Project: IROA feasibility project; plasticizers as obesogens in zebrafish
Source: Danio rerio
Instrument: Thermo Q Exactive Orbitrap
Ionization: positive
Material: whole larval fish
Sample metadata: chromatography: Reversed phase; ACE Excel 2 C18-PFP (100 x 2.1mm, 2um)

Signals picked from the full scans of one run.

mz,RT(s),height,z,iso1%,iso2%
258.924,41,5.0e4,-,-,-
175.971,41,4.8e4,-,-,-
182.936,41,4.7e4,-,-,-
241.974,41,4.4e4,-,-,-
291.907,41,3.8e4,-,-,-
271.103,41,3.7e4,-,-,-
147.476,41,3.6e4,-,-,-
421.008,41,3.6e4,-,-,-
196.961,41,2.4e5,-,-,-
116.011,41,1.9e5,-,-,-
227.113,41,1.3e5,-,-,-
284.135,41,1.1e5,-,-,-
74.024,41,1.0e5,-,-,-
176.962,41,9.1e4,-,-,-
100.989,41,8.0e4,-,-,-
329.942,41,7.4e4,1,22,-
113.107,41,7.1e4,-,-,-
109.029,41,5.8e4,-,-,-
145.061,41,4.0e4,-,-,-
130.509,41,3.6e4,-,-,-
216.062,42,2.1e5,-,-,-
170.011,42,1.0e5,-,-,-
229.906,42,9.2e4,-,-,-
223.963,42,9.1e4,-,-,-
140.010,42,7.4e4,-,-,-
220.093,42,7.9e4,-,-,-
190.002,42,5.9e4,-,-,-
163.071,42,2.7e5,1,7,-
170.091,42,8.5e4,-,-,-
232.139,42,6.8e4,-,-,-
115.957,42,6.3e4,-,-,-
173.021,42,6.2e4,-,-,-
217.997,42,3.8e4,-,-,-
148.073,43,1.5e5,-,-,-
231.028,43,8.2e4,-,-,-
206.124,43,6.7e4,-,-,-
289.161,43,3.8e4,-,-,-
151.937,43,3.6e4,-,-,-
131.930,43,1.8e5,-,-,-
142.048,43,1.4e5,-,-,-
149.940,43,1.2e5,-,-,-
101.071,43,1.2e5,-,-,-
187.000,43,7.9e4,-,-,-
246.156,43,7.7e4,-,-,-
76.076,43,4.1e4,-,-,-
185.032,43,4.0e4,-,-,-
174.007,43,3.9e4,-,-,-
74.060,43,2.7e5,1,5,-
269.018,43,2.3e5,-,-,-
119.082,43,2.0e5,-,-,-
129.055,43,3.8e4,-,-,-
226.128,43,3.6e4,-,-,-
180.087,43,2.3e5,1,9,-
265.022,43,1.5e5,-,-,-
93.065,43,6.8e4,-,-,-
190.082,43,6.0e4,-,-,-
204.017,43,4.6e4,-,-,-
219.027,43,4.1e4,-,-,-
241.022,43,3.8e4,-,-,-
132.065,44,2.6e5,-,-,-
145.049,44,1.6e5,-,-,-
85.028,44,1.5e5,-,-,-
127.039,44,1.4e5,-,-,-
148.536,44,8.6e4,-,-,-
177.086,44,7.0e4,-,-,-
140.033,44,6.4e4,-,-,-
285.119,44,4.7e4,-,-,-
168.006,44,4.0e4,-,-,-
130.526,44,1.8e5,-,-,-
151.039,44,9.7e4,2,18,-
128.023,44,5.7e4,-,-,-
119.018,44,4.4e4,-,-,-
186.634,44,5.1e4,-,-,-
84.044,44,2.2e5,-,-,-
167.092,44,9.0e4,-,-,-
188.613,44,7.8e4,-,-,-
284.105,44,7.4e4,-,-,-
149.057,44,5.7e4,-,-,-
326.107,44,5.0e4,-,-,-
119.045,44,4.9e4,-,-,-
170.042,45,2.1e5,1,7,-
82.537,45,1.8e5,-,-,-
234.108,45,1.3e5,-,-,-
157.537,45,6.7e4,-,-,-
155.010,45,4.4e4,-,-,-
199.036,45,3.9e4,-,-,-
121.072,45,2.7e5,-,-,-
142.976,45,1.0e5,-,-,-
144.992,45,9.0e4,-,-,-
169.045,45,8.0e4,-,-,-
166.542,45,6.1e4,-,-,-
160.987,45,1.0e5,-,-,-
184.003,45,7.6e4,-,-,-
261.119,45,7.1e4,-,-,-
177.062,45,6.7e4,-,-,-
280.092,45,4.8e4,-,-,-
199.975,45,4.3e4,-,-,-
149.027,45,1.3e5,-,-,-
173.042,45,4.5e4,-,-,-
204.086,45,3.8e4,-,-,-
